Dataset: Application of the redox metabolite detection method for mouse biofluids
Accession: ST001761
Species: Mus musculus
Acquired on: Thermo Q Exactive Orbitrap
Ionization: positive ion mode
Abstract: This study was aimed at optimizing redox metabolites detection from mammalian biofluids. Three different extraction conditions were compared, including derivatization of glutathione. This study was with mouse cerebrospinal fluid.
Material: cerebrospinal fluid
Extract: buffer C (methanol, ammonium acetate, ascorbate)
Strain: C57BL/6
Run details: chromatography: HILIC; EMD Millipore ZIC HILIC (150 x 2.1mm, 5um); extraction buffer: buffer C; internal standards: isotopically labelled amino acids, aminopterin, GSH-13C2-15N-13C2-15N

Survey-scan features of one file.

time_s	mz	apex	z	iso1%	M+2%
1046	99.055	2.2e4	-	-	-
1046	468.389	2.1e4	-	-	-
1046	174.112	1.8e4	-	-	-
1046	131.118	1.8e4	-	-	-
1047	125.038	3.5e4	-	-	-
1049	129.091	2.5e4	-	-	-
1049	308.279	2.1e4	-	-	-
1049	208.133	2.1e4	-	-	-
1049	446.120	1.9e4	-	-	-
1049	359.922	1.9e4	-	-	-
1049	309.227	1.9e4	-	-	-
1049	539.162	1.9e4	-	-	-
1049	499.204	1.6e4	-	-	-
1050	327.077	2.3e4	-	-	-
1050	118.094	2.3e4	-	-	-
1050	121.101	2.1e4	-	-	-
1050	155.154	1.9e4	-	-	-
1050	145.134	1.6e4	-	-	-
1052	257.967	6.0e4	-	-	-
1052	156.102	2.8e4	-	-	-
1052	173.117	2.3e4	-	-	-
1052	191.128	2.3e4	-	-	-
1052	152.071	1.8e4	-	-	-
1052	140.959	1.7e4	-	-	-
1052	215.973	1.5e4	-	-	-
1053	127.075	3.2e4	-	-	-
1053	127.050	1.7e4	-	-	-
1055	210.112	2.6e4	-	-	-
1055	220.182	2.6e4	-	-	-
1055	118.050	2.4e4	-	-	-
1055	232.042	2.3e4	-	-	-
1055	153.102	2.3e4	-	-	-
1055	444.331	2.2e4	-	-	-
1055	144.102	2.1e4	-	-	-
1055	218.895	2.1e4	-	-	-
1055	277.179	2.1e4	-	-	-
1055	581.326	2.0e4	-	-	-
1055	294.206	2.0e4	-	-	-
1055	465.376	1.9e4	-	-	-
1055	150.091	1.8e4	-	-	-
1056	183.138	2.4e4	-	-	-
1056	217.107	2.3e4	-	-	-
1056	280.162	1.9e4	-	-	-
1056	262.165	1.6e4	-	-	-
1058	183.102	2.7e4	-	-	-
1058	136.112	1.8e4	-	-	-
1058	182.024	1.8e4	-	-	-
1058	360.863	1.5e4	-	-	-
1059	239.102	2.4e4	-	-	-
1059	193.159	2.2e4	-	-	-
1059	273.253	2.1e4	-	-	-
1059	417.238	2.0e4	-	-	-
1059	200.201	1.9e4	-	-	-
1059	138.103	1.9e4	-	-	-
1059	208.181	1.7e4	-	-	-
1059	200.128	1.7e4	-	-	-
1061	337.940	2.6e4	-	-	-
1061	184.133	2.4e4	-	-	-
1061	151.075	2.3e4	-	-	-
1061	158.137	2.2e4	-	-	-
1061	146.081	1.7e4	-	-	-
1061	103.956	1.5e4	-	-	-
1062	163.071	7.0e4	-	-	-
1062	156.149	5.2e4	-	-	-
1062	181.939	3.6e4	-	-	-
1062	201.160	2.5e4	-	-	-
1062	334.873	2.2e4	-	-	-
1062	116.002	1.8e4	-	-	-
1062	424.363	1.8e4	-	-	-
1062	228.170	1.7e4	-	-	-
1062	121.966	1.7e4	-	-	-
1062	188.942	1.7e4	-	-	-
1062	277.957	1.7e4	-	-	-
1062	224.164	1.5e4	-	-	-
1064	84.044	2.1e4	-	-	-
1064	344.227	1.8e4	-	-	-
1064	137.071	1.7e4	-	-	-
1064	152.118	1.7e4	-	-	-
1065	280.983	4.9e4	-	-	-
1065	359.922	2.3e4	-	-	-
1065	759.220	2.2e4	-	-	-
1065	80.049	2.2e4	-	-	-
1065	155.081	1.9e4	-	-	-
1065	172.141	1.8e4	-	-	-
1065	164.930	1.6e4	-	-	-
1067	311.944	5.1e4	-	-	-
1067	98.984	3.7e4	-	-	-
1067	346.981	3.4e4	-	-	-
1067	157.086	2.1e4	-	-	-
1067	133.101	2.1e4	-	-	-
1067	203.143	2.0e4	-	-	-
1067	686.199	1.8e4	-	-	-
1067	193.134	1.4e4	-	-	-
1068	125.038	2.7e4	-	-	-
1068	215.164	2.4e4	-	-	-
1068	126.103	2.1e4	-	-	-
1068	215.973	2.1e4	-	-	-
1068	209.194	1.8e4	-	-	-
1068	112.076	1.7e4	-	-	-
1068	108.081	1.7e4	-	-	-
